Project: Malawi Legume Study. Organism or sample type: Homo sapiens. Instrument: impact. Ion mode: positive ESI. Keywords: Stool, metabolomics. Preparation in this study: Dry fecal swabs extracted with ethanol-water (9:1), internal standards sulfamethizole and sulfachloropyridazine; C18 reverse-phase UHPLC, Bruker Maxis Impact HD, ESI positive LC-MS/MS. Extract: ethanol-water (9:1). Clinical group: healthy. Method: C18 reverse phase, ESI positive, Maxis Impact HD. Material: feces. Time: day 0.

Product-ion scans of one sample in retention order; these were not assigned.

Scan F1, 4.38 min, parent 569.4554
80.0506(26) / 89.0550(85) / 102.0623(38) / 124.0745(42) / 133.0790(100) / 146.0867(35) / 155.0916(27) / 168.0988(19) / 177.1035(63) / 221.1278(19)

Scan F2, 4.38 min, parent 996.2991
87.0390(19) / 89.0550(65) / 124.0742(16) / 133.0791(100) / 177.1045(37) / 265.1539(17) / 287.1674(18) / 993.5461(20) / 994.7885(25) / 996.2885(47)

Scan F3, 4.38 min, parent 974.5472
87.0394(23) / 89.0556(86) / 102.0616(21) / 124.0782(24) / 133.0794(100) / 146.0893(28) / 177.1036(57) / 221.1290(40) / 265.1310(26) / 265.1534(21)

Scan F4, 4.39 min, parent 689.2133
89.0551(79) / 102.0625(25) / 124.0748(31) / 133.0796(100) / 146.0864(34) / 155.0918(23) / 168.0999(22) / 177.1043(72) / 199.1164(24) / 221.1284(34)

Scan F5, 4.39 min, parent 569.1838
80.0506(29) / 87.0401(18) / 89.0554(80) / 102.0626(35) / 124.0746(42) / 133.0794(100) / 146.0868(36) / 155.0925(25) / 177.1043(59) / 221.1279(20)

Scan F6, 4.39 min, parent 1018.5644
87.0381(23) / 89.0553(100) / 124.0754(25) / 133.0787(52) / 177.1057(60) / 199.1171(20) / 491.9546(18) / 828.9757(22) / 1015.8269(20) / 1016.8082(27)

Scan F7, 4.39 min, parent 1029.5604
89.0561(79) / 124.0768(44) / 133.0804(83) / 177.1031(100) / 221.1273(33) / 265.1542(34) / 1027.0619(35) / 1027.8129(42) / 1028.0564(63) / 1029.5569(62)

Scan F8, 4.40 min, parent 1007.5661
87.0393(28) / 89.0546(78) / 124.0734(33) / 133.0786(100) / 134.0851(20) / 177.1050(84) / 221.1319(34) / 243.1440(25) / 265.1614(24) / 1006.0649(22)

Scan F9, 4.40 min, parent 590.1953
80.0509(25) / 87.0403(19) / 89.0556(85) / 102.0631(39) / 124.0751(47) / 133.0797(100) / 146.0873(39) / 155.0923(30) / 177.1040(65) / 221.1289(25)

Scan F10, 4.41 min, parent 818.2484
89.0549(80) / 102.0621(31) / 124.0744(42) / 133.0797(100) / 146.0883(23) / 155.0925(20) / 177.1043(70) / 199.1155(20) / 221.1286(49) / 243.1397(27)

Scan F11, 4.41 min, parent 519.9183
80.0503(41) / 89.0554(100) / 102.0631(60) / 124.0749(47) / 133.0795(99) / 144.0714(15) / 146.0877(33) / 155.0933(33) / 168.0986(20) / 177.1032(47)

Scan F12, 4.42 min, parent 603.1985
80.0511(19) / 89.0558(76) / 102.0636(34) / 124.0759(44) / 133.0804(100) / 146.0881(36) / 155.0929(23) / 168.1007(19) / 177.1053(66) / 221.1298(28)

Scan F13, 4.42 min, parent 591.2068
80.0508(23) / 87.0409(17) / 89.0561(82) / 102.0629(33) / 124.0755(51) / 133.0805(100) / 146.0875(30) / 155.0931(22) / 177.1052(57) / 221.1299(27)

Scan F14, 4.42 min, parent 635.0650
89.0558(72) / 102.0639(31) / 124.0752(38) / 133.0806(100) / 144.0720(24) / 146.0876(23) / 166.0833(24) / 168.0996(22) / 177.1047(61) / 221.1303(21)

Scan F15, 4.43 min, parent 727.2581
87.0405(23) / 89.0560(80) / 102.0637(22) / 124.0751(36) / 133.0806(100) / 146.0880(21) / 155.0938(21) / 177.1050(64) / 190.1132(21) / 221.1290(33)

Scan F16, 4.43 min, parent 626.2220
80.0521(21) / 89.0568(79) / 102.0643(32) / 124.0771(48) / 133.0818(100) / 146.0898(41) / 155.0951(34) / 168.1018(21) / 177.1070(71) / 221.1320(30)

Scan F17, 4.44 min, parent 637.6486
89.0570(80) / 102.0648(30) / 124.0765(45) / 133.0817(100) / 146.0895(43) / 155.0943(20) / 166.0849(24) / 168.1028(21) / 177.1072(77) / 221.1324(28)

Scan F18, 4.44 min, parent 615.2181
87.0412(22) / 89.0568(87) / 102.0646(41) / 124.0769(41) / 133.0813(100) / 146.0900(34) / 155.0949(34) / 168.1023(22) / 177.1069(68) / 221.1316(28)

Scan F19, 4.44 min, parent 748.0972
87.0408(26) / 89.0575(75) / 102.0658(33) / 124.0776(37) / 133.0814(100) / 146.0892(20) / 155.0930(18) / 168.1021(24) / 177.1064(86) / 221.1313(23)

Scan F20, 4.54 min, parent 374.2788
145.1010(6) / 185.1329(5) / 199.1500(6) / 213.1651(10) / 239.1798(10) / 245.1562(7) / 254.2022(5) / 355.2658(100) / 356.2682(32) / 374.2779(7)

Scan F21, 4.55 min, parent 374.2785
159.1164(4) / 199.1497(5) / 213.1653(7) / 239.1809(10) / 245.1547(8) / 254.2063(7) / 337.2538(6) / 355.2652(100) / 356.2671(27) / 374.2754(11)

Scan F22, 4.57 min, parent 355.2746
159.1140(100) / 175.1500(80) / 199.1486(82) / 220.9835(73) / 227.0314(71) / 236.9435(80) / 243.1755(91) / 255.2091(76) / 271.1816(73) / 303.1601(71)

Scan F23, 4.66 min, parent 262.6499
107.0850(77) / 113.9892(98) / 116.0172(60) / 147.1202(100) / 168.0140(79) / 178.0868(92) / 199.0963(69) / 228.9776(88) / 232.1534(62) / 254.1446(75)

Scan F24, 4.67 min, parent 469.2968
215.1809(15) / 339.2719(21) / 414.3006(100) / 415.3068(18) / 416.3130(10) / 432.3121(16) / 444.2826(13) / 450.3183(9) / 451.7778(10) / 452.2505(14)

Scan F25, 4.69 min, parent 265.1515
85.0653(24) / 121.1004(31) / 131.9989(47) / 168.0164(58) / 178.9926(22) / 189.1632(27) / 245.1418(42) / 254.1207(26) / 254.1450(100) / 263.1500(36)

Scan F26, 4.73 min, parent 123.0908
113.9644(100)

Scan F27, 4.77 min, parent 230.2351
83.0842(76) / 112.0456(67) / 113.0565(57) / 146.9946(46) / 147.1210(65) / 149.0638(74) / 175.0304(67) / 199.0090(74) / 212.2383(100) / 212.9117(61)

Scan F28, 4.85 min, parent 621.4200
245.9392(9) / 267.9391(7) / 287.9481(11) / 289.9450(7) / 351.9671(7) / 393.9735(9) / 475.9984(12) / 540.0085(16) / 558.0176(11) / 621.4248(100)

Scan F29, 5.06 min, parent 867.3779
190.0965(5) / 334.7569(6) / 402.9680(5) / 437.1960(13) / 453.1681(100) / 454.1701(30) / 455.1700(13) / 695.9857(8) / 769.3826(6) / 865.0641(6)

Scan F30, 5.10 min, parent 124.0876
84.9611(7) / 107.0759(6) / 124.0850(100)

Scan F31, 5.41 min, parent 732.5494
220.0354(34) / 251.9602(34) / 380.0739(38) / 388.1747(42) / 417.0869(32) / 426.1866(32) / 462.4214(37) / 668.6408(35) / 715.5137(43) / 732.5553(100)

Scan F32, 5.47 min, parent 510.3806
119.0932(9) / 142.0260(100) / 151.1512(10) / 173.0197(11) / 249.9930(11) / 275.2957(13) / 369.3550(64) / 384.1625(9) / 451.3426(10) / 464.9894(10)

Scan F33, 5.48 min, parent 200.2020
114.9696(11) / 128.9484(9) / 134.9827(9) / 155.9725(9) / 156.9825(14) / 162.0026(15) / 164.0008(10) / 176.9719(19) / 196.1144(12) / 200.2036(100)

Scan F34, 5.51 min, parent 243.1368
115.9645(10) / 125.0278(8) / 126.0444(8) / 181.0911(8) / 186.9639(8) / 207.0937(12) / 219.0000(10) / 227.2013(7) / 233.9635(8) / 243.1331(100)

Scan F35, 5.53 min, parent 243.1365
81.0725(4) / 116.0028(5) / 145.0665(5) / 170.0007(5) / 209.1235(6) / 222.1442(7) / 225.1501(7) / 230.9811(6) / 239.9936(5) / 243.1357(100)

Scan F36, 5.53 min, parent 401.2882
103.0552(8) / 163.0046(11) / 219.9978(9) / 334.4059(9) / 336.9860(8) / 344.2055(8) / 348.9516(7) / 387.1180(7) / 399.3336(8) / 401.2911(100)

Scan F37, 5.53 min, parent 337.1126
137.0442(5) / 180.1001(6) / 287.9943(4) / 296.1106(5) / 319.1748(7) / 325.1471(4) / 335.1497(4) / 335.2229(5) / 335.2599(4) / 337.1089(100)

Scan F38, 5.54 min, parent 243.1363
97.1036(12) / 140.0829(9) / 179.0027(9) / 185.0955(10) / 198.9809(15) / 210.1272(10) / 219.9828(10) / 231.0967(9) / 237.0248(10) / 243.1358(100)

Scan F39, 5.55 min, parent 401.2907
83.0209(7) / 105.0641(6) / 125.1344(7) / 186.8720(7) / 291.2119(7) / 313.8685(7) / 366.9940(7) / 378.0861(7) / 399.3160(21) / 401.2865(100)

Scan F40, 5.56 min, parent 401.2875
128.8969(9) / 196.0394(11) / 209.1304(10) / 219.0285(8) / 255.0540(10) / 275.1577(12) / 278.1649(8) / 347.1746(9) / 380.7651(9) / 401.2898(100)

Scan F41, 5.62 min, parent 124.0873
90.9448(8) / 124.0887(100)

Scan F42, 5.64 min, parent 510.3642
89.0614(7) / 109.1066(9) / 142.0266(100) / 147.1191(11) / 339.2952(16) / 369.3536(38) / 370.3590(8) / 431.6708(9) / 457.0449(6) / 476.0358(7)

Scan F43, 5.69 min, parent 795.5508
105.1129(3) / 219.1385(2) / 236.2444(2) / 277.1704(2) / 367.0071(2) / 394.0556(3) / 532.5847(2) / 611.2331(3) / 791.5929(5) / 795.5528(100)

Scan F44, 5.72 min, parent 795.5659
90.0686(61) / 117.0976(80) / 140.1410(59) / 242.9590(57) / 310.2107(55) / 427.9467(57) / 434.1430(100) / 548.8323(76) / 622.0215(61) / 708.4120(57)

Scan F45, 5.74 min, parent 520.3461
124.9986(15) / 138.0934(8) / 184.0732(100) / 209.0155(8) / 220.0275(8) / 328.1759(9) / 375.8473(8) / 399.2186(9) / 478.7707(10) / 479.1093(11)

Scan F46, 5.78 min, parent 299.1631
139.1102(10) / 171.0320(8) / 188.1025(9) / 207.0245(7) / 256.9290(8) / 258.2774(8) / 279.2287(9) / 282.2778(8) / 283.2833(16) / 299.1672(100)

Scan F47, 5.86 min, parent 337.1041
99.9835(6) / 127.1159(6) / 133.0669(6) / 183.0364(9) / 223.0824(6) / 275.0137(7) / 326.9093(8) / 333.1600(9) / 335.1572(11) / 337.1065(100)

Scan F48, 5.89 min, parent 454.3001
155.0131(11) / 216.0622(14) / 257.2498(19) / 313.2344(12) / 313.2764(100) / 314.2752(12) / 326.8908(13) / 401.7209(12) / 436.2807(23) / 454.2968(35)

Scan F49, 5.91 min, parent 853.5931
166.0871(11) / 241.0109(7) / 254.9196(9) / 263.9352(7) / 307.8177(7) / 512.1969(7) / 698.8268(7) / 731.1499(7) / 851.0253(8) / 853.5956(100)

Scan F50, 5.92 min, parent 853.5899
302.0979(5) / 442.8614(5) / 547.7728(5) / 715.9069(6) / 732.8458(5) / 734.3400(6) / 800.6479(5) / 802.3831(6) / 849.6279(6) / 853.5984(100)

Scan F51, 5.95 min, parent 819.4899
184.0717(11) / 259.7961(4) / 303.3607(4) / 321.1423(11) / 421.1262(4) / 421.2363(100) / 422.2021(5) / 422.2426(25) / 580.3245(3) / 675.4062(4)

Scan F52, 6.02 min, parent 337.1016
159.1187(8) / 169.0832(9) / 190.9535(7) / 241.1044(7) / 249.9311(7) / 270.2352(8) / 329.8995(7) / 331.2122(13) / 335.2256(11) / 337.1055(100)

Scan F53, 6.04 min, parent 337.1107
168.9128(72) / 219.9684(50) / 272.7101(100) / 317.1993(50) / 317.2198(64) / 318.1816(72) / 327.9223(81) / 331.2196(58) / 333.6605(56) / 335.2280(50)

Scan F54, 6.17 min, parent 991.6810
104.1075(32) / 105.1110(16) / 184.0741(63) / 459.2533(8) / 496.2787(10) / 496.3394(100) / 497.3394(36) / 498.3539(12) / 518.3185(10) / 991.6829(70)

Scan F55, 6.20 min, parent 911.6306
235.0591(6) / 357.9611(6) / 437.2362(8) / 460.2479(6) / 467.1335(7) / 670.5511(7) / 720.4528(6) / 742.0803(6) / 843.0804(6) / 911.6374(100)

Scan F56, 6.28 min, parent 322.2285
112.0295(54) / 149.0107(11) / 204.9983(9) / 217.1232(25) / 218.1347(11) / 219.1777(9) / 223.0468(32) / 285.2069(9) / 303.1863(56) / 322.2266(100)

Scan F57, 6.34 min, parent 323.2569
83.0840(14) / 107.9606(10) / 124.9591(10) / 187.0334(10) / 233.1096(11) / 265.2527(18) / 283.2585(22) / 303.1815(11) / 321.2299(16) / 323.2616(100)

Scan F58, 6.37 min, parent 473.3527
131.0018(8) / 217.1311(10) / 303.1851(17) / 322.2295(100) / 322.7312(38) / 323.2312(7) / 331.2383(7) / 359.2109(7) / 377.2216(11) / 473.3481(25)

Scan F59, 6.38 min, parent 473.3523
112.0285(12) / 217.1285(14) / 223.0482(8) / 303.1842(21) / 322.2282(100) / 322.7322(40) / 323.2387(7) / 342.7434(6) / 359.2109(14) / 473.3462(73)

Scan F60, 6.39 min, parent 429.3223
156.0418(4) / 268.1624(4) / 303.1839(8) / 321.1996(4) / 335.1935(4) / 367.2677(4) / 381.2731(4) / 387.2051(13) / 427.3753(5) / 429.3208(100)

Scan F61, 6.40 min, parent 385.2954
86.1001(4) / 131.0468(4) / 229.0850(4) / 267.1749(5) / 285.1479(5) / 303.1861(17) / 323.1258(4) / 325.2319(8) / 359.2065(6) / 385.2938(100)

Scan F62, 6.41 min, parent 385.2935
97.0628(6) / 272.0042(9) / 285.1722(10) / 319.2012(8) / 322.9745(9) / 341.1788(8) / 351.0056(10) / 370.1793(8) / 383.2607(9) / 385.2956(100)

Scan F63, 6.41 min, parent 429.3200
171.0179(10) / 229.0872(8) / 303.1883(14) / 309.2890(8) / 338.0513(9) / 345.9213(12) / 386.9902(10) / 426.3564(19) / 427.3419(16) / 429.3226(100)

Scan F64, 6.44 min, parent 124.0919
90.9474(53) / 107.0401(100) / 114.8873(95)

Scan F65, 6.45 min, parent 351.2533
81.0680(8) / 83.0864(9) / 108.0924(9) / 184.0733(12) / 197.9879(8) / 220.0585(10) / 229.0090(8) / 261.2275(11) / 264.2739(11) / 351.2583(100)

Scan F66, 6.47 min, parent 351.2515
121.0744(10) / 184.0758(14) / 301.1367(10) / 309.2062(16) / 310.3289(13) / 318.2141(13) / 321.7250(21) / 331.3130(17) / 349.2492(13) / 351.2505(100)

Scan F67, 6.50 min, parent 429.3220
80.9472(8) / 84.0811(9) / 85.0311(12) / 172.9509(11) / 252.2519(9) / 259.1202(10) / 329.9937(11) / 349.2660(11) / 426.3547(12) / 429.3201(100)

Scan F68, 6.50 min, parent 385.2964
149.1029(10) / 214.0166(7) / 272.0447(7) / 311.1890(6) / 333.1040(12) / 346.2437(7) / 365.9806(8) / 383.1316(6) / 383.2494(6) / 385.2957(100)

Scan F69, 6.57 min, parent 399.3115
85.0269(7) / 97.0995(8) / 147.1244(8) / 154.9415(7) / 170.9742(7) / 184.0696(7) / 204.0033(9) / 348.7412(9) / 381.7165(9) / 399.3116(100)

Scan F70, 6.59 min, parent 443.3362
136.0773(18) / 149.0640(9) / 288.9954(8) / 311.1872(21) / 337.1989(9) / 382.3258(10) / 385.2921(9) / 424.8213(9) / 441.3755(18) / 443.3408(100)

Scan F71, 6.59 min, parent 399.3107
85.0276(9) / 97.0746(7) / 121.1001(4) / 224.9510(4) / 238.1029(8) / 251.9331(5) / 301.1654(4) / 328.1480(5) / 379.1189(4) / 399.3167(100)

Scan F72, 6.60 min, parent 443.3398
137.0966(36) / 145.0067(32) / 147.0057(28) / 222.9412(38) / 263.1042(46) / 356.6529(61) / 380.2072(32) / 393.2751(28) / 441.3473(30) / 441.3866(100)

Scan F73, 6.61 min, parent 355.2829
77.0083(9) / 90.9763(7) / 127.1420(8) / 137.9256(8) / 163.1158(9) / 184.0754(9) / 253.9454(7) / 339.3494(11) / 348.8993(9) / 355.2843(100)

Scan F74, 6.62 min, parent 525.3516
89.0609(13) / 106.0468(19) / 184.0749(24) / 186.1233(14) / 241.0480(13) / 339.2895(31) / 341.3082(63) / 522.3600(12) / 523.3624(22) / 525.3541(100)

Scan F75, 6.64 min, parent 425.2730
170.9947(6) / 175.0374(5) / 184.2051(4) / 187.1544(4) / 207.1769(5) / 288.9167(4) / 310.1075(6) / 319.6803(5) / 337.2079(7) / 425.2677(100)

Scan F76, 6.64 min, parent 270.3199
86.1039(4) / 98.9773(6) / 109.0662(8) / 148.0127(6) / 167.0317(6) / 169.0156(5) / 214.9983(6) / 233.2146(5) / 251.2012(4) / 270.3192(100)

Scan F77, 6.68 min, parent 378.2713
79.0546(17) / 90.0581(21) / 107.0542(25) / 189.1328(31) / 195.1216(31) / 208.1391(20) / 235.1499(24) / 236.1605(20) / 376.2453(25) / 378.2671(100)

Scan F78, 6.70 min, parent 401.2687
133.1072(4) / 151.1091(4) / 176.9218(4) / 231.9054(3) / 241.1023(4) / 343.2770(4) / 347.4026(4) / 378.9977(3) / 399.3113(52) / 401.2706(100)

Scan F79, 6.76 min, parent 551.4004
149.0127(8) / 197.1208(10) / 206.1264(7) / 319.2000(8) / 337.2065(17) / 355.2130(7) / 374.2615(100) / 374.7638(63) / 375.2675(20) / 551.3970(12)

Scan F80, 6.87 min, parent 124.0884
83.0623(9) / 102.0284(8) / 124.0873(100)

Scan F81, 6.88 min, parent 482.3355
80.9486(11) / 117.0933(11) / 142.0269(10) / 310.3090(25) / 313.0060(10) / 313.9580(12) / 341.3068(100) / 342.3089(12) / 455.0878(10) / 457.9988(11)

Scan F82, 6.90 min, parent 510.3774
142.0264(100) / 147.1189(5) / 161.1317(13) / 163.1519(6) / 215.1867(6) / 273.2496(6) / 337.2810(7) / 369.3524(41) / 370.3545(15) / 508.3824(5)

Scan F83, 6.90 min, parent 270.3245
85.0998(100) / 86.1040(68) / 124.0987(52) / 133.0988(52) / 211.2022(70) / 229.2144(55) / 230.1276(85) / 230.2228(50) / 234.1579(70) / 235.1557(75)

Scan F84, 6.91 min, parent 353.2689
77.0070(9) / 103.0678(7) / 111.0804(6) / 223.1424(7) / 331.3111(17) / 334.2810(6) / 343.2982(8) / 349.3156(8) / 351.2745(8) / 353.2659(100)

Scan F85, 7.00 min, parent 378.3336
148.8445(91) / 167.0360(71) / 203.1845(80) / 298.1383(83) / 324.0850(71) / 329.1979(63) / 351.1772(60) / 359.2454(69) / 371.8217(100) / 376.1884(63)

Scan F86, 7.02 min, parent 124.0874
123.0929(18) / 124.0883(100)

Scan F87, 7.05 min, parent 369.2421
112.0291(12) / 223.0513(9) / 295.2038(6) / 331.2190(31) / 332.2289(6) / 350.1360(9) / 350.2624(100) / 350.7607(41) / 351.2671(7) / 359.2660(9)

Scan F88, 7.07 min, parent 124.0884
123.0540(4) / 123.0879(18) / 124.0876(100)

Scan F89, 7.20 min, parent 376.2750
113.0974(35) / 185.1742(28) / 240.8782(23) / 247.2402(33) / 265.2530(26) / 309.9933(23) / 321.2235(23) / 331.2385(23) / 357.3172(67) / 376.2771(100)

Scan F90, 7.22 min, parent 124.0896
83.0566(3) / 124.0872(100)

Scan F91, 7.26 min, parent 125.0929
84.0447(100) / 84.0783(50)

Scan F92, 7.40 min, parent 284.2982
80.9486(8) / 96.0926(5) / 101.9840(5) / 167.0728(5) / 186.1969(9) / 216.9256(6) / 236.9015(5) / 247.2440(5) / 248.2281(7) / 284.2978(100)

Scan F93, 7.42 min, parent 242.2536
165.0943(92) / 191.9725(67) / 224.1573(100)

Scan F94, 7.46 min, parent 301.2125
83.0880(10) / 85.1030(7) / 137.0984(10) / 171.1363(9) / 239.2412(9) / 240.2462(8) / 258.2511(34) / 260.2527(9) / 276.2607(22) / 301.2115(100)

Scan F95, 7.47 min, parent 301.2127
81.0680(4) / 96.0872(5) / 221.1243(2) / 240.2424(5) / 257.2510(3) / 258.2539(26) / 276.2639(6) / 299.2773(2) / 299.3374(2) / 301.2130(100)

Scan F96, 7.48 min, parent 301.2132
82.0700(2) / 171.0232(2) / 239.2363(2) / 240.2422(7) / 241.2460(3) / 257.2533(2) / 258.2527(23) / 276.2555(6) / 299.3561(2) / 301.2129(100)

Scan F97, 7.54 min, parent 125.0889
84.0519(100)

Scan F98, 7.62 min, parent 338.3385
82.0558(54) / 226.2135(30) / 235.0511(49) / 242.8524(30) / 263.0941(30) / 264.2654(35) / 296.3424(37) / 305.1413(51) / 308.8592(37) / 338.3412(100)

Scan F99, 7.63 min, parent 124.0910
83.0593(4) / 84.0595(2) / 97.0784(2) / 124.0876(100)

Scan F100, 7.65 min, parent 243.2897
121.0748(40) / 159.9798(46) / 167.0268(46) / 172.0259(32) / 181.0922(40) / 184.8892(56) / 202.1402(66) / 203.1190(38) / 243.2892(100)

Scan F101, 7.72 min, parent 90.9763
76.9335(11) / 88.0051(100)

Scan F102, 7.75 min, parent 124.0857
83.0614(3) / 84.0652(2) / 116.9716(3) / 118.9163(2) / 124.0870(100)

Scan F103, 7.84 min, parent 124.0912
97.0807(100)

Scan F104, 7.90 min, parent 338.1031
80.9487(97) / 93.0726(70) / 124.0737(61) / 168.1764(85) / 169.0354(76) / 171.1351(79) / 296.1558(55) / 308.9043(55) / 335.2271(67) / 336.3260(100)

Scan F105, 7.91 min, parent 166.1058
84.0375(15) / 107.0449(20) / 120.0758(11) / 124.0872(100) / 125.0686(16) / 148.0839(35) / 149.0854(15)

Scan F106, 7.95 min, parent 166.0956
84.0419(4) / 120.0353(6) / 124.0857(75) / 125.0641(9) / 125.0923(6) / 126.0744(6) / 139.0974(6) / 149.0891(9) / 158.9633(8) / 166.0970(100)

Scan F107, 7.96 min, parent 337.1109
109.0757(76) / 125.0207(70) / 157.8918(54) / 198.0486(51) / 211.0326(70) / 295.8969(100) / 308.8990(59) / 310.8477(65) / 335.1769(54) / 335.3134(57)

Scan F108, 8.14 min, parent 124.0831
116.9720(100)

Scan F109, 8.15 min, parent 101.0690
83.0871(7) / 101.0709(100)

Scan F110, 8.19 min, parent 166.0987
92.0527(6) / 121.0834(11) / 124.0588(7) / 124.0867(76) / 125.0705(7) / 166.0972(100)

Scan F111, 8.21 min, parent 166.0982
108.0681(7) / 121.0912(5) / 122.0999(6) / 124.0871(66) / 125.0855(14) / 126.0726(9) / 148.0797(7) / 166.0984(100)

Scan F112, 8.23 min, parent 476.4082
168.0416(14) / 186.1001(7) / 249.0703(8) / 310.8379(7) / 362.2041(9) / 417.2401(7) / 431.3599(11) / 464.9058(8) / 474.0664(12) / 476.4137(100)

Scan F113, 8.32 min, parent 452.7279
85.1008(15) / 138.1300(45) / 184.1337(28) / 270.3087(13) / 310.1066(13) / 352.7903(11) / 408.4205(23) / 436.4167(100) / 437.4152(43) / 438.4303(16)

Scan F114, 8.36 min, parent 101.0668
83.0868(10) / 98.0010(12) / 101.0697(100)

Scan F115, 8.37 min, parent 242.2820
108.0898(8) / 119.0613(6) / 158.1010(4) / 184.8835(14) / 195.0896(7) / 224.1643(4) / 228.1082(6) / 242.2838(100)

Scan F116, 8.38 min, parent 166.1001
84.0393(4) / 99.0223(3) / 107.0537(4) / 111.0639(4) / 124.0875(60) / 125.0842(6) / 126.0603(3) / 150.0754(3) / 151.0126(3) / 166.0965(100)

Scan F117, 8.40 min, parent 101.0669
83.0850(100) / 98.0073(47)

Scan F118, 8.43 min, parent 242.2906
85.1027(66) / 107.9658(55) / 115.9644(51) / 169.0897(53) / 175.9852(49) / 178.9663(49) / 184.8894(100) / 187.1114(53) / 202.9003(66) / 216.1206(47)
